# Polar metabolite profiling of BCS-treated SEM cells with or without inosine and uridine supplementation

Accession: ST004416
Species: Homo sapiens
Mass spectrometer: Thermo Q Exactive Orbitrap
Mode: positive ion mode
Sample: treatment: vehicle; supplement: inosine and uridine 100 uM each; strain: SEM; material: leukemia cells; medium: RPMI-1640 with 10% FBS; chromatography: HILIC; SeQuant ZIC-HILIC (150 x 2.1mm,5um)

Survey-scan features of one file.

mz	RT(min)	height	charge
136.084	14.09	3.2e4	-
256.227	14.09	2.9e4	-
175.058	14.11	2.0e5	-
175.182	14.11	1.7e5	-
828.423	14.11	1.1e5	-
621.693	14.11	9.5e4	-
238.115	14.11	5.6e4	-
263.104	14.11	4.5e4	-
117.113	14.11	3.4e4	-
191.143	14.11	3.0e4	-
175.113	14.13	3.7e5	-
317.050	14.13	5.2e4	-
247.088	14.13	4.4e4	-
235.056	14.13	4.2e4	-
192.138	14.13	4.0e4	-
251.046	14.13	4.0e4	-
279.101	14.13	3.6e4	-
165.068	14.13	3.5e4	-
133.101	14.13	3.3e4	-
245.233	14.13	3.2e4	-
195.138	14.13	3.2e4	-
545.967	14.13	3.1e4	-
185.092	14.15	1.6e5	-
132.065	14.15	1.1e5	-
221.003	14.15	7.1e4	-
280.100	14.15	3.1e4	-
828.089	14.17	1.4e5	-
157.170	14.17	1.1e5	-
709.647	14.17	1.0e5	-
993.504	14.17	7.4e4	-
118.090	14.17	4.0e4	-
113.071	14.17	3.5e4	-
96.044	14.17	2.9e4	-
185.134	14.19	9.6e4	-
712.220	14.19	5.0e4	-
712.150	14.19	5.0e4	-
752.513	14.19	4.1e4	-
177.039	14.19	3.7e4	-
237.169	14.19	3.6e4	-
180.175	14.19	3.5e4	-
